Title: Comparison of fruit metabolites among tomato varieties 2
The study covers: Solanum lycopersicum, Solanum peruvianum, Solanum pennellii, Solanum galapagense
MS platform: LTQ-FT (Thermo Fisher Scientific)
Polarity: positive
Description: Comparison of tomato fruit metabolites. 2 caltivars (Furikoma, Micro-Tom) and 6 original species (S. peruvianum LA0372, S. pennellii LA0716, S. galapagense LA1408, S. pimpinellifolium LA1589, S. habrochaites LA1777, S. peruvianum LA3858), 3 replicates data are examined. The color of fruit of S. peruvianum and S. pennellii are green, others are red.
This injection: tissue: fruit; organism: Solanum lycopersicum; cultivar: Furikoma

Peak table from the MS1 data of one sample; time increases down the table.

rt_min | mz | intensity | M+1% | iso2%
0.56 | 1362.276 | 6.4e3 | - | -
0.56 | 819.922 | 6.0e3 | - | -
0.56 | 1219.572 | 5.9e3 | - | -
0.59 | 235.182 | 1.5e4 | - | -
0.59 | 612.292 | 4.9e3 | - | -
0.62 | 1125.692 | 7.4e3 | - | -
0.64 | 579.272 | 6.7e3 | - | -
0.64 | 235.184 | 5.6e3 | - | -
0.67 | 312.999 | 1.4e4 | - | -
0.70 | 811.452 | 5.6e3 | - | -
0.73 | 1123.700 | 1.8e4 | - | -
0.73 | 1101.689 | 7.8e3 | - | -
0.76 | 570.332 | 1.3e4 | - | -
0.79 | 376.038 | 3.4e4 | - | -
0.79 | 236.184 | 2.4e4 | - | -
0.79 | 811.904 | 9.6e3 | - | -
0.79 | 1361.273 | 8.9e3 | - | -
0.79 | 1114.561 | 7.6e3 | - | -
0.79 | 1217.513 | 4.4e3 | - | -
0.81 | 811.387 | 1.0e4 | - | -
0.87 | 312.005 | 3.3e3 | - | -
0.90 | 1218.588 | 8.8e3 | - | -
0.95 | 415.450 | 5.7e3 | - | -
0.95 | 821.914 | 4.3e3 | - | -
0.95 | 235.149 | 2.7e3 | - | -
1.01 | 810.379 | 1.1e4 | 77 | -
1.06 | 834.923 | 1.3e4 | - | -
1.06 | 578.314 | 5.4e3 | - | -
1.06 | 811.886 | 3.9e3 | - | -
1.11 | 541.283 | 5.1e3 | - | -
1.17 | 269.949 | 1.7e4 | - | -
1.17 | 558.588 | 1.2e4 | - | -
1.17 | 834.915 | 9.2e3 | - | -
1.17 | 1114.571 | 9.1e3 | - | -
1.17 | 269.810 | 7.6e3 | - | -
1.17 | 377.043 | 7.3e3 | - | -
1.17 | 267.948 | 6.3e3 | - | -
1.17 | 821.412 | 6.2e3 | - | -
1.20 | 236.184 | 2.8e4 | - | -
1.20 | 539.608 | 6.6e3 | - | -
1.22 | 810.437 | 2.4e4 | - | -
1.22 | 1125.697 | 5.7e3 | - | -
1.22 | 1123.641 | 5.0e3 | - | -
1.25 | 380.035 | 1.2e4 | - | -
1.28 | 610.297 | 1.7e4 | - | -
1.28 | 359.745 | 7.1e3 | - | -
1.28 | 1115.568 | 7.1e3 | - | -
1.28 | 215.848 | 6.0e3 | - | -
1.28 | 309.988 | 3.8e3 | - | -
1.28 | 570.316 | 3.2e3 | - | -
1.30 | 610.317 | 4.0e3 | - | -
1.36 | 810.379 | 2.7e4 | - | -
1.36 | 1114.555 | 9.0e3 | - | -
1.36 | 269.812 | 6.2e3 | - | -
1.36 | 394.334 | 6.1e3 | - | -
1.38 | 834.894 | 2.7e3 | - | -
1.41 | 553.267 | 2.4e4 | 98 | -
1.41 | 540.615 | 2.1e4 | - | -
1.41 | 415.200 | 1.5e4 | - | -
1.41 | 307.991 | 4.1e3 | - | -
1.46 | 280.007 | 3.6e3 | - | -
1.49 | 269.948 | 1.4e4 | - | -
1.49 | 821.914 | 5.7e3 | - | -
1.57 | 235.179 | 2.2e4 | - | -
1.57 | 313.993 | 1.1e4 | - | -
1.60 | 1115.570 | 7.5e3 | - | -
1.60 | 266.957 | 4.8e3 | - | -
1.63 | 1140.669 | 7.0e3 | - | -
1.68 | 1125.693 | 6.4e3 | - | -
1.71 | 235.175 | 2.9e3 | - | -
1.77 | 553.268 | 2.8e4 | - | -
1.77 | 540.614 | 2.2e4 | 71 | -
1.77 | 612.293 | 9.4e3 | - | -
1.77 | 1114.566 | 8.9e3 | 132 | -
1.79 | 312.998 | 1.7e4 | - | -
1.79 | 415.450 | 1.1e4 | - | -
1.79 | 810.345 | 1.1e4 | 59 | -
1.79 | 539.607 | 9.5e3 | - | -
1.79 | 579.271 | 9.4e3 | - | -
1.79 | 379.039 | 8.6e3 | - | -
1.79 | 376.034 | 7.7e3 | - | -
1.79 | 378.031 | 6.6e3 | - | -
1.79 | 625.279 | 6.6e3 | - | -
1.79 | 610.244 | 4.1e3 | - | -
1.79 | 309.987 | 3.8e3 | - | -
1.82 | 811.906 | 1.5e4 | - | -
1.82 | 1101.662 | 9.2e3 | - | -
1.82 | 811.890 | 6.5e3 | - | -
1.84 | 811.403 | 3.6e4 | - | -
1.84 | 570.828 | 1.9e4 | - | -
1.84 | 269.949 | 1.8e4 | - | -
1.84 | 415.199 | 1.5e4 | - | -
1.84 | 1103.709 | 1.3e4 | - | -
1.84 | 834.916 | 1.1e4 | - | -
1.84 | 1361.766 | 1.0e4 | - | -
1.84 | 539.621 | 9.8e3 | - | -
1.84 | 359.748 | 9.0e3 | - | -
1.84 | 269.810 | 8.3e3 | - | -
1.84 | 215.849 | 7.2e3 | - | -
1.84 | 1217.514 | 4.8e3 | - | -
1.84 | 818.895 | 4.8e3 | - | -
1.84 | 1101.736 | 3.9e3 | - | -
1.87 | 553.263 | 3.0e4 | - | -
1.87 | 829.393 | 2.2e4 | 36 | -
1.87 | 1118.733 | 1.5e4 | 71 | -
1.87 | 553.588 | 5.6e3 | - | -
1.90 | 610.316 | 4.0e3 | - | -
2.01 | 236.181 | 2.6e3 | - | -
2.04 | 311.002 | 3.5e4 | - | -
2.04 | 1123.642 | 4.6e3 | - | -
2.04 | 810.971 | 4.0e3 | - | -
2.06 | 236.177 | 3.3e3 | - | -
2.12 | 1125.695 | 8.6e3 | - | -
2.12 | 821.412 | 8.4e3 | - | -
2.12 | 215.847 | 6.0e3 | - | -
2.12 | 553.253 | 5.4e3 | - | -
2.17 | 539.625 | 7.6e3 | - | -
2.17 | 1495.779 | 6.2e3 | - | -
2.17 | 359.746 | 5.7e3 | - | -
2.20 | 553.932 | 1.2e4 | - | -
2.20 | 1115.568 | 7.2e3 | - | -
2.20 | 811.456 | 5.4e3 | - | -
2.20 | 1218.506 | 4.1e3 | - | -
2.26 | 641.274 | 5.0e3 | - | -
2.37 | 310.006 | 4.6e3 | - | -
2.37 | 812.927 | 4.4e3 | - | -
2.40 | 376.034 | 5.0e3 | - | -
2.40 | 312.001 | 3.1e3 | - | -
2.42 | 311.002 | 3.8e4 | - | -
2.42 | 308.004 | 2.6e4 | - | -
2.42 | 269.814 | 5.6e3 | - | -
2.42 | 843.460 | 5.2e3 | - | -
2.42 | 265.957 | 3.6e3 | - | -
2.45 | 818.397 | 3.5e3 | - | -
2.45 | 268.954 | 3.3e3 | - | -
2.48 | 377.042 | 6.4e3 | - | -
2.51 | 309.001 | 4.7e3 | - | -
2.54 | 539.614 | 5.6e3 | - | -
2.57 | 309.009 | 2.9e3 | - | -
2.59 | 235.183 | 1.3e4 | - | -
2.62 | 1115.563 | 5.6e3 | - | -
2.62 | 376.034 | 5.1e3 | - | -
2.65 | 810.383 | 3.6e4 | 38 | -
2.65 | 810.937 | 1.8e4 | - | -
2.65 | 625.279 | 6.7e3 | - | -
2.65 | 579.271 | 5.8e3 | - | -
2.65 | 821.916 | 5.4e3 | - | -
2.65 | 819.922 | 5.2e3 | - | -
2.65 | 810.469 | 4.5e3 | - | -
2.73 | 307.991 | 3.3e3 | - | -
2.76 | 834.420 | 1.0e4 | 38 | -
2.76 | 553.934 | 9.5e3 | - | -
2.76 | 1361.802 | 5.4e3 | - | -
2.79 | 1361.781 | 7.6e3 | - | -
2.79 | 394.332 | 4.4e3 | - | -
2.81 | 610.316 | 3.8e3 | - | -
2.92 | 1361.282 | 9.1e3 | - | -
2.92 | 308.977 | 4.0e3 | - | -
2.92 | 1217.509 | 3.1e3 | - | -
2.95 | 539.619 | 7.8e3 | - | -
2.95 | 376.035 | 6.7e3 | - | -
2.95 | 819.921 | 6.2e3 | - | -
2.95 | 266.958 | 4.8e3 | - | -
2.98 | 312.999 | 1.1e4 | - | -
2.98 | 811.440 | 9.2e3 | - | -
2.98 | 558.923 | 6.7e3 | - | -
2.98 | 641.274 | 5.1e3 | - | -
2.98 | 578.313 | 3.2e3 | - | -
3.00 | 1495.786 | 5.7e3 | - | -
3.00 | 610.244 | 3.6e3 | - | -
3.06 | 269.948 | 1.3e4 | - | -
3.06 | 553.933 | 9.6e3 | - | -
3.06 | 539.606 | 8.2e3 | - | -
3.06 | 812.927 | 4.8e3 | - | -
3.06 | 309.001 | 4.8e3 | - | -
3.06 | 811.455 | 4.6e3 | - | -
3.06 | 609.320 | 4.1e3 | - | -
3.11 | 558.589 | 6.9e3 | - | -
3.17 | 579.272 | 7.5e3 | - | -
3.17 | 539.628 | 7.2e3 | - | -
3.17 | 269.813 | 6.7e3 | - | -
3.17 | 811.886 | 4.8e3 | - | -
3.17 | 282.003 | 3.6e3 | - | -
3.17 | 553.588 | 3.4e3 | - | -
3.20 | 308.978 | 3.7e3 | - | -
3.20 | 1124.648 | 3.3e3 | - | -
3.25 | 810.381 | 3.7e4 | 31 | -
3.25 | 1217.560 | 1.8e4 | 72 | -
3.25 | 610.316 | 3.7e3 | - | -
3.28 | 236.184 | 2.7e4 | - | -
3.28 | 810.436 | 2.4e4 | 87 | -
3.28 | 235.183 | 1.7e4 | - | -
3.28 | 380.034 | 1.5e4 | - | -
3.28 | 269.948 | 1.1e4 | - | -
3.28 | 1114.567 | 8.2e3 | 84 | -
3.28 | 378.031 | 6.7e3 | - | -
3.28 | 265.951 | 5.0e3 | - | -
3.28 | 312.000 | 4.9e3 | - | -
3.36 | 553.602 | 2.4e4 | - | -
3.36 | 415.450 | 7.5e3 | - | -
